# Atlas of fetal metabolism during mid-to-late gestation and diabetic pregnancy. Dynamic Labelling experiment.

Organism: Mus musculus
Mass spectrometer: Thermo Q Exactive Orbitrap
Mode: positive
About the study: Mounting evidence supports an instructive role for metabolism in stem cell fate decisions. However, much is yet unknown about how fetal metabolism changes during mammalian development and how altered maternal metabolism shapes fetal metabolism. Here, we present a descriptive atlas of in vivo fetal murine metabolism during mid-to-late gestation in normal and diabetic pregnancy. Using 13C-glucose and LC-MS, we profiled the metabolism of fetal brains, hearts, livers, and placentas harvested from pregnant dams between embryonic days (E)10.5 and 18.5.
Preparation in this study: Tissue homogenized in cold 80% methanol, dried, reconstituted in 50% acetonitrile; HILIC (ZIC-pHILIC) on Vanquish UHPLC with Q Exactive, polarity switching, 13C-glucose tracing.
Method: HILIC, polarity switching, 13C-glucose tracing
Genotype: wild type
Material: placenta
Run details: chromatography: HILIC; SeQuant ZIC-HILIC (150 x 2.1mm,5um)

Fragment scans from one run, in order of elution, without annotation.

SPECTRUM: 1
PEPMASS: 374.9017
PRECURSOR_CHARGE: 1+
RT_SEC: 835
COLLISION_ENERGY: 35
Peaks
69.3453 (8266) | 72.3752 (8280) | 89.4959 (9916) | 91.2364 (9042) | 105.5024 (9999)
350.4202 (9447)

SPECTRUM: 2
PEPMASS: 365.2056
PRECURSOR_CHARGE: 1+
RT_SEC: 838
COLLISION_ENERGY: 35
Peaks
56.1583 (533) | 56.6269 (540) | 57.1609 (542) | 62.2271 (496) | 67.3369 (543)
78.6436 (646) | 103.0391 (1107) | 165.1387 (658) | 193.1333 (9999) | 278.6650 (660)

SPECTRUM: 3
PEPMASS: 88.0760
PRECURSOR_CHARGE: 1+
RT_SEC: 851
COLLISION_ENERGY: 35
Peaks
70.0657 (2580) | 76.0575 (113) | 88.0760 (9999)

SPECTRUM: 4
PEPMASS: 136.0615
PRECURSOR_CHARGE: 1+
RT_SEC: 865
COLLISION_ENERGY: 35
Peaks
53.2646 (368) | 54.4559 (365) | 71.3097 (411) | 97.7550 (382) | 136.0616 (9999)

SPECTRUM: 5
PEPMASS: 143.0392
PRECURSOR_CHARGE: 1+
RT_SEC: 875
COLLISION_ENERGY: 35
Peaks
97.0079 (1542) | 102.0131 (580) | 120.0236 (9999) | 121.9490 (259) | 143.0393 (6083)

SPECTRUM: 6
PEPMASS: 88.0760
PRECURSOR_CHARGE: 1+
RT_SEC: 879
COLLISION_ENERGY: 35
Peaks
54.0119 (119) | 56.9041 (103) | 70.0657 (2619) | 82.9549 (123) | 88.0761 (9999)

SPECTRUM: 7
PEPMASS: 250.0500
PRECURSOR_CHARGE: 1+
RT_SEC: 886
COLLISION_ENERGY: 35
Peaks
55.0760 (6161) | 146.1720 (6894) | 231.8923 (9999) | 250.0490 (9872)

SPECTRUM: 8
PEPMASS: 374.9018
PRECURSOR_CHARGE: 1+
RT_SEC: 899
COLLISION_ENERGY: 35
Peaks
50.1594 (6191) | 52.8322 (6210) | 77.3448 (6406) | 91.2340 (9999) | 91.2391 (9286)
103.7832 (5883) | 110.3795 (6030) | 177.5299 (7963) | 219.8228 (6401) | 221.3831 (6650)

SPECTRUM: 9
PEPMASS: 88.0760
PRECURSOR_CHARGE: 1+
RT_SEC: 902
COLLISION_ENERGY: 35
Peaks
53.9697 (111) | 70.0657 (2627) | 77.9457 (110) | 81.0557 (129) | 88.0760 (9999)

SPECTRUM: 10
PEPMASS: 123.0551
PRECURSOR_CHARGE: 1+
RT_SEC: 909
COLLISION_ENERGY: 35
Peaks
81.0704 (1918) | 95.0857 (1058) | 105.0613 (887) | 123.0553 (9999)

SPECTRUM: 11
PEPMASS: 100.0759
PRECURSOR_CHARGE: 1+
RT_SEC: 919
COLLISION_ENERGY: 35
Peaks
83.0862 (352) | 100.0760 (9999)

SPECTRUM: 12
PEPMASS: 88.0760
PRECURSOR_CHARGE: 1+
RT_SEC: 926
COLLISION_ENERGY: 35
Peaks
70.0657 (2286) | 88.0761 (9999)

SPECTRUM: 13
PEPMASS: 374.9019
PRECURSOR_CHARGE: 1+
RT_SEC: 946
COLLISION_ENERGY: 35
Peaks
56.3782 (7817) | 75.7851 (7309) | 82.3993 (7782) | 229.7099 (8075) | 260.4126 (9447)
271.0229 (9999) | 342.6620 (9970)

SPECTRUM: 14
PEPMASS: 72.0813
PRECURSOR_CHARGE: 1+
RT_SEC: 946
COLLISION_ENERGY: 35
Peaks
54.9827 (70) | 55.0399 (68) | 72.0813 (9999)

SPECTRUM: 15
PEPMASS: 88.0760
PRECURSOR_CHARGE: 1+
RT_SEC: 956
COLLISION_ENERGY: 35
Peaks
64.9460 (145) | 70.0657 (2229) | 73.8762 (112) | 88.0760 (9999)

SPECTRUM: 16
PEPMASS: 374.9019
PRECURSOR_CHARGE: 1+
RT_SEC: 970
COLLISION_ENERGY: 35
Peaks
62.9756 (8407) | 65.4817 (7050) | 66.2954 (7216) | 87.8560 (8056) | 95.7846 (8344)
108.1874 (8490) | 121.2649 (8129) | 138.4977 (7875) | 236.3815 (9999) | 346.9049 (8476)

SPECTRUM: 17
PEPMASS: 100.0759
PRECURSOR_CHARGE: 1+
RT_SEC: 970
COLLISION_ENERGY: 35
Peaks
59.0274 (298) | 71.0627 (335) | 72.0813 (365) | 83.0858 (2688) | 100.0760 (9999)

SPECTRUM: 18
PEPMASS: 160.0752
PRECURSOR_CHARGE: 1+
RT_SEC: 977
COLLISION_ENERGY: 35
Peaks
50.0243 (1952) | 60.0814 (5356) | 102.0917 (2429) | 103.0391 (9999)

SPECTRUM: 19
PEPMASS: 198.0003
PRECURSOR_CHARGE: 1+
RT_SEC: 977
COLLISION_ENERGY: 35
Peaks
120.8694 (1133) | 152.1073 (1197) | 174.9850 (8822) | 198.0007 (9999)

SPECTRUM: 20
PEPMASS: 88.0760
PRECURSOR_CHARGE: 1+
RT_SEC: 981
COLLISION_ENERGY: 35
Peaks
52.0578 (102) | 70.0657 (2610) | 86.0038 (99) | 88.0760 (9999)

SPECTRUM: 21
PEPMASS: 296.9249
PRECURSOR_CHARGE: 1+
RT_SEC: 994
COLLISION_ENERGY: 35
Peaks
192.0131 (1651) | 202.2322 (1369) | 239.1147 (1592) | 278.9153 (9999) | 296.9258 (4719)

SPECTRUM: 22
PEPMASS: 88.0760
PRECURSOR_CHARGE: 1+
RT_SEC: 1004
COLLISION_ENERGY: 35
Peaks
70.0657 (2340) | 88.0760 (9999)

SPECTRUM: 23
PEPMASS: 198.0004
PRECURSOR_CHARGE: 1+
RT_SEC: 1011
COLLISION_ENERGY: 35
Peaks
127.9670 (857) | 152.1071 (1138) | 174.9849 (6293) | 198.0007 (9999)

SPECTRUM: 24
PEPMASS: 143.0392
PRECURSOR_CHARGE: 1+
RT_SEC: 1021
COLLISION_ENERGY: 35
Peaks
78.9974 (215) | 97.0078 (1620) | 102.0129 (589) | 120.0236 (9999) | 143.0394 (5776)

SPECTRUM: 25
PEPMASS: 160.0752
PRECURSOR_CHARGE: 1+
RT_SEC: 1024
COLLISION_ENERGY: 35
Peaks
54.4906 (1974) | 58.2818 (2685) | 60.0583 (2320) | 60.0814 (6850) | 61.2044 (2379)
83.4237 (2334) | 96.3314 (2551) | 103.0392 (9999) | 103.5663 (2658) | 114.6654 (2419)

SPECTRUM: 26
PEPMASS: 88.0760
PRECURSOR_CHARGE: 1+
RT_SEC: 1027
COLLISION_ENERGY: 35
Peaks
70.0656 (2514) | 88.0761 (9999)

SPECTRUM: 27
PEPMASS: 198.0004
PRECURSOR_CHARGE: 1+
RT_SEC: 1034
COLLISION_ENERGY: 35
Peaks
97.8598 (787) | 163.9913 (705) | 174.9850 (9999) | 198.0006 (9315)

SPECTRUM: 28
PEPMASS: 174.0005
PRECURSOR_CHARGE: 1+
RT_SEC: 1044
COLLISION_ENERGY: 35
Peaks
61.2402 (3835) | 88.7714 (4133) | 94.2125 (4204) | 117.4504 (3684) | 127.7243 (4116)
129.7219 (3986) | 165.7538 (4196) | 174.0007 (9999)

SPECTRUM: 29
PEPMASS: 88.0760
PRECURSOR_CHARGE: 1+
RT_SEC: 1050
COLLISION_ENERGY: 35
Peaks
70.0657 (2345) | 88.0761 (9999)

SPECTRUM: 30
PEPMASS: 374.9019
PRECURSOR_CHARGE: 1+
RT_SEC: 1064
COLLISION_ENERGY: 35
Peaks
50.0131 (5991) | 52.8207 (7182) | 59.4797 (6513) | 65.8830 (7206) | 66.6465 (6684)
71.6014 (8827) | 80.5220 (6908) | 109.8236 (7201) | 338.8850 (9999) | 361.4964 (9921)
